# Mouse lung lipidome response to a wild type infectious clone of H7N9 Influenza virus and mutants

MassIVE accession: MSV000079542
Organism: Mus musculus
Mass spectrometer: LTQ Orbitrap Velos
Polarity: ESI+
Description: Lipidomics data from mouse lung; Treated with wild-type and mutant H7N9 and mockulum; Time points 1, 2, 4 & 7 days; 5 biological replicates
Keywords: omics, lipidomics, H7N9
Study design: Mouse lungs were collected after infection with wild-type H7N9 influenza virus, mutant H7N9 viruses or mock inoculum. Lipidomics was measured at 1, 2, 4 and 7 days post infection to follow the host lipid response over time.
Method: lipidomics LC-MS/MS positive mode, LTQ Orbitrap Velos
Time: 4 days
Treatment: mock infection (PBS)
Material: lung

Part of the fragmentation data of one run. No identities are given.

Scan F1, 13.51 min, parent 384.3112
103.1076 <16>
175.1026 <18>
227.0550 <78>
321.2776 <10>
325.1482 <5>
337.1962 <17>
339.2196 <100>
366.2934 <21>
367.2511 <8>
384.3152 <9>

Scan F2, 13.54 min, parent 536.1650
149.0448 <56>
167.0553 <13>
221.0842 <12>
223.0634 <10>
281.0512 <80>
299.0618 <100>
341.0180 <11>
344.9763 <23>
359.0284 <16>
415.0367 <46>

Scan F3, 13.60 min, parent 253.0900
137.1095 <6>
168.9984 <7>
193.1200 <6>
195.0551 <20>
197.1196 <10>
207.1456 <13>
211.1046 <46>
217.2400 <27>
225.2560 <5>
235.1811 <100>

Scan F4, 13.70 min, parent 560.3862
403.2094 <28>
435.3896 <22>
459.2290 <19>
487.3154 <20>
497.3403 <47>
502.4077 <22>
515.2896 <85>
516.0095 <28>
542.3704 <100>
543.4535 <27>

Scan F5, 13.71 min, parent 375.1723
263.0470 <51>
319.1099 <100>
375.1726 <52>

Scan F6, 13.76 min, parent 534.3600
375.1721 <9>
376.1754 <40>
377.1783 <54>
431.2324 <7>
432.2387 <38>
433.2405 <100>
475.2456 <4>
488.3004 <10>
489.3036 <66>
534.3600 <21>

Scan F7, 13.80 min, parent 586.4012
431.2549 <13>
487.2682 <100>
488.3243 <10>
505.4666 <10>
523.1662 <38>
526.2862 <23>
540.7666 <10>
541.4729 <20>
568.3262 <22>
569.5057 <57>

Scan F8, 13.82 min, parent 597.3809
355.3516 <30>
465.5209 <23>
534.4703 <24>
539.1215 <31>
541.1786 <42>
552.2055 <29>
553.0972 <25>
579.3838 <100>
580.2564 <62>
589.1926 <28>

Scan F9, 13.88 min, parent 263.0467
142.1047 <5>
161.0411 <5>
168.8935 <10>
181.0928 <6>
183.0102 <14>
205.2373 <5>
219.9771 <5>
221.9244 <6>
235.1774 <4>
245.2395 <100>

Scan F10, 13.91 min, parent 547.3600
123.8549 <46>
171.8961 <42>
172.0452 <47>
183.9839 <41>
225.1219 <43>
250.7675 <47>
263.0448 <74>
376.1750 <100>
405.3191 <55>
431.2208 <64>

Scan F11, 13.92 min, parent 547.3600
362.3278 <4>
405.4320 <9>
431.3840 <3>
487.3753 <15>
488.2986 <16>
501.5878 <14>
502.3166 <100>
529.3410 <45>
530.3983 <78>
538.5366 <4>

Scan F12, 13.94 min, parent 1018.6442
507.1660 <7>
531.2363 <100>
532.2068 <91>
532.9185 <6>
661.5017 <8>
879.5500 <8>
931.4111 <6>
946.6107 <7>
982.4082 <13>
1000.5039 <16>

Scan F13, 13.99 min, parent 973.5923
263.0588 <3>
319.1235 <7>
375.1686 <57>
431.2241 <51>
487.3046 <100>
917.4985 <3>

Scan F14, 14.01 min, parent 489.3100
319.1059 <4>
320.1119 <7>
321.1166 <7>
375.1751 <8>
376.1757 <60>
377.1785 <100>
400.9800 <3>
409.3101 <3>
432.2376 <9>
433.2413 <27>

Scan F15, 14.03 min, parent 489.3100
376.1594 <7>
377.1527 <12>
431.3121 <3>
432.2736 <31>
433.2120 <100>
433.9328 <4>

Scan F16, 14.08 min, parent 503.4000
218.0959 <11>
219.0993 <10>
297.1561 <87>
391.1884 <11>
446.2004 <12>
447.2144 <100>
447.9157 <10>
486.4351 <43>
487.4039 <38>
488.3622 <12>

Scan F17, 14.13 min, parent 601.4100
488.3447 <18>
502.2882 <41>
513.1645 <26>
516.2567 <100>
538.3329 <17>
541.2370 <17>
543.2250 <32>
545.2827 <68>
583.3162 <39>
584.4139 <71>

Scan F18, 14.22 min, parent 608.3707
184.0047 <28>
267.3174 <36>
423.3902 <26>
472.2356 <27>
549.1800 <65>
563.4283 <50>
572.2549 <30>
578.3245 <41>
590.3408 <100>
591.3434 <51>

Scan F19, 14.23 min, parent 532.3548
320.1126 <4>
375.1724 <50>
376.1754 <100>
431.2346 <26>
432.2381 <93>
487.3004 <4>
488.3005 <36>

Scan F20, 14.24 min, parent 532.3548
431.2371 <8>
432.2438 <19>
487.3839 <22>
488.3196 <100>
488.9904 <5>

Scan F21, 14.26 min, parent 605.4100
247.2296 <3>
265.1906 <8>
267.1965 <4>
531.5641 <3>
545.4418 <2>
546.3757 <17>
547.3483 <100>
569.2517 <2>
587.3261 <3>

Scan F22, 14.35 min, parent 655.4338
341.3239 <8>
371.3351 <16>
516.2497 <7>
543.2418 <10>
545.3733 <18>
570.3564 <20>
597.2647 <17>
599.2870 <100>
600.1592 <7>
637.5009 <12>

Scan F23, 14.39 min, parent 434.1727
98.9845 <17>
149.0451 <37>
167.0567 <12>
223.0636 <100>
225.0430 <15>
281.0508 <27>
299.0620 <41>
355.0714 <19>
377.0891 <12>
378.0952 <11>

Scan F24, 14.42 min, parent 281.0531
163.0233 <6>
211.1674 <9>
221.1585 <9>
225.2052 <6>
235.2798 <11>
239.2087 <6>
245.2152 <22>
262.2575 <11>
263.1771 <100>
264.1122 <12>

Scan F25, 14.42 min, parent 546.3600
106.0501 <3>
121.0649 <3>
133.0860 <8>
165.0911 <3>
184.0734 <100>
185.0771 <35>
186.0778 <22>
247.2055 <3>
291.2320 <6>
445.2146 <3>

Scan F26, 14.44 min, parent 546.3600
183.9796 <47>
184.9616 <16>
185.9948 <11>
361.2759 <9>
441.3333 <6>
483.2309 <4>
485.2697 <4>
501.2408 <17>
528.3170 <89>
529.3496 <100>

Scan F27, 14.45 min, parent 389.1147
95.0857 <25>
169.9983 <17>
175.0155 <19>
176.0188 <25>
248.9806 <18>
303.0568 <18>
308.8310 <14>
333.0893 <100>
333.1368 <55>

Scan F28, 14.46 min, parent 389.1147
279.0535 <22>
297.0594 <56>
326.1397 <31>
331.2092 <12>
332.2954 <31>
333.1496 <100>
344.2215 <21>
353.2546 <13>
371.3428 <67>
372.1798 <16>

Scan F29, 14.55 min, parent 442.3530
144.9642 <33>
221.1389 <27>
239.1242 <84>
245.1985 <25>
263.2197 <16>
271.1041 <27>
379.2833 <18>
383.2420 <71>
397.2584 <100>
424.3605 <21>

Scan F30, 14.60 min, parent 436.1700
297.0359 <4>
297.9788 <2>
298.9727 <14>
373.0751 <7>
390.1600 <11>
391.0901 <100>
391.9166 <3>
418.2355 <3>

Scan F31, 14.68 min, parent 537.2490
149.0448 <85>
150.0436 <20>
184.0733 <34>
281.0513 <70>
282.0515 <83>
299.0618 <87>
300.0622 <100>
344.9761 <25>
345.9763 <29>
416.0368 <63>

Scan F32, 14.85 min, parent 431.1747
215.1060 <13>
241.1494 <9>
271.2060 <24>
279.0980 <13>
318.9583 <42>
320.9060 <51>
335.1949 <80>
343.0029 <10>
375.1148 <100>
386.3140 <8>

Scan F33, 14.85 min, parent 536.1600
149.0449 <65>
167.0554 <13>
184.0733 <15>
221.0840 <12>
281.0514 <84>
299.0620 <100>
341.0184 <10>
344.9765 <31>
359.0288 <16>
415.0368 <30>

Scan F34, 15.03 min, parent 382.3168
103.0560 <100>
175.0708 <50>
319.2914 <5>
321.2676 <5>
322.1895 <5>
323.2171 <5>
337.3799 <32>
347.4053 <6>
364.2463 <19>
365.3203 <15>

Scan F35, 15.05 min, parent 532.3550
319.1094 <5>
375.1721 <100>
431.2346 <84>
487.2971 <29>
532.3533 <5>

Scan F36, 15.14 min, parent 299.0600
199.1462 <5>
239.2275 <5>
241.2172 <2>
253.3049 <4>
254.2628 <3>
257.1802 <4>
281.2179 <38>
282.2428 <9>
283.0550 <100>
283.7858 <2>

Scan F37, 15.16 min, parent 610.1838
149.0448 <16>
184.0732 <27>
221.0841 <27>
239.0947 <13>
281.0513 <14>
285.0096 <29>
299.0616 <18>
355.0697 <100>
400.9841 <11>
415.0376 <8>

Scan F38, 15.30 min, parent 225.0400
137.0356 <4>
165.1897 <13>
169.1080 <5>
181.2287 <5>
183.1127 <15>
197.1833 <6>
207.1168 <66>
208.2668 <11>
209.0372 <100>
211.0730 <6>

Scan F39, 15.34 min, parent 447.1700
141.0383 <9>
215.0927 <10>
222.9915 <10>
258.9673 <15>
271.1579 <19>
279.0732 <24>
289.1830 <13>
335.1135 <100>
391.1114 <94>
431.0215 <16>

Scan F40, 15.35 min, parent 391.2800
71.0726 <12>
113.0357 <36>
148.9103 <92>
166.9707 <21>
259.8701 <3>
261.0289 <31>
279.0986 <100>
335.0919 <8>
346.2374 <3>
373.2547 <11>

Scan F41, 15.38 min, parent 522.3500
104.1070 <40>
105.1104 <13>
125.0000 <3>
184.0732 <100>
185.0769 <35>
186.0776 <25>
504.3349 <6>
522.3460 <5>

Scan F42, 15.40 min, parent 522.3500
184.0203 <24>
185.0088 <10>
186.0043 <5>
502.3489 <4>
503.3698 <46>
504.3727 <100>
505.2915 <3>

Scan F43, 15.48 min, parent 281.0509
169.1316 <6>
207.2042 <5>
211.1362 <10>
221.0999 <7>
225.0903 <5>
235.2660 <19>
239.1979 <7>
245.2582 <20>
262.3084 <7>
263.1609 <100>

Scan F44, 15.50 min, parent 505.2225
362.3393 <10>
363.3138 <5>
364.3383 <12>
445.3042 <9>
459.5589 <4>
460.2747 <6>
485.3572 <6>
486.2204 <5>
487.3078 <88>
488.3183 <100>

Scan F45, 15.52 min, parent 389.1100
149.1100 <12>
269.2788 <24>
279.2775 <29>
297.1653 <15>
326.2455 <37>
329.0174 <18>
343.3608 <28>
344.2652 <58>
371.2397 <100>
372.4442 <14>

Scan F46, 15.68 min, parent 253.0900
121.1524 <6>
123.1206 <8>
137.0622 <8>
193.0646 <11>
194.9584 <37>
197.0669 <15>
207.1769 <16>
211.0063 <66>
217.2094 <27>
235.1110 <100>

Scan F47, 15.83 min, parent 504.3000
361.3251 <7>
362.2386 <5>
363.2508 <23>
441.2001 <6>
443.3450 <3>
444.4142 <4>
459.2160 <7>
484.3270 <5>
486.2679 <100>
487.3061 <94>

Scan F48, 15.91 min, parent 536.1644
149.0449 <60>
167.0554 <12>
184.0734 <11>
221.0842 <12>
281.0513 <80>
299.0620 <100>
341.0179 <10>
344.9763 <25>
359.0286 <15>
415.0367 <39>

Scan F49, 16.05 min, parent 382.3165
103.0596 <100>
175.0830 <43>
284.3073 <5>
319.3117 <5>
322.3451 <7>
323.2628 <5>
337.2621 <28>
340.1175 <4>
364.2993 <26>
365.2095 <11>

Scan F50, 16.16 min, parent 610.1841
149.0449 <14>
184.0733 <17>
221.0844 <28>
239.0951 <13>
281.0514 <15>
285.0098 <30>
299.0620 <19>
355.0700 <100>
400.9854 <11>
415.0368 <8>

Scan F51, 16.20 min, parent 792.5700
605.5449 <15>
606.6168 <19>
607.5796 <100>
608.4105 <3>
651.5829 <6>
774.6553 <3>

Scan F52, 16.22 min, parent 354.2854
103.0616 <100>
175.0140 <80>
309.0894 <7>
336.1979 <11>
337.2006 <37>

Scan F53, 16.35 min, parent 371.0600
129.0001 <23>
146.9850 <19>
195.0337 <22>
241.1355 <27>
259.1161 <74>
294.9965 <12>
328.9481 <100>
353.1106 <34>
354.1993 <12>
355.0413 <48>

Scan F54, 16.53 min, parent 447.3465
85.0949 <20>
141.0101 <68>
289.0578 <100>
307.1326 <32>
353.1749 <16>
384.2779 <9>
391.1459 <22>
429.1779 <28>
430.1355 <12>
431.0963 <67>

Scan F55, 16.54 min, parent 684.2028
149.0447 <36>
221.0840 <40>
225.0428 <28>
239.0943 <19>
285.0090 <20>
299.0621 <18>
341.0178 <64>
355.0696 <64>
359.0284 <100>
429.0882 <29>

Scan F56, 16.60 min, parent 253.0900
59.0686 <15>
151.1257 <6>
175.1373 <7>
193.1101 <14>
195.0081 <32>
197.1265 <6>
207.2294 <14>
211.0672 <48>
217.1429 <19>
235.1276 <100>

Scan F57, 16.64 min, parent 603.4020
263.2797 <2>
319.2640 <4>
341.3456 <2>
518.3052 <36>
540.4296 <2>
545.3591 <100>
585.3184 <6>
586.4644 <5>

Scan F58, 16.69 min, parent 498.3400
104.1071 <4>
184.0733 <100>
185.0770 <43>
186.0777 <32>
480.3348 <3>
498.3473 <2>

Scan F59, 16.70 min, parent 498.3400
184.0766 <80>
185.0508 <37>
186.0340 <28>
417.4778 <2>
435.3278 <5>
443.0850 <5>
453.3148 <6>
478.3648 <5>
480.3737 <100>
481.3526 <7>

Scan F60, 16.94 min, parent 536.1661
149.0450 <64>
167.0555 <11>
221.0846 <14>
223.0635 <11>
281.0515 <81>
299.0621 <100>
341.0184 <10>
344.9767 <27>
359.0290 <15>
415.0370 <42>
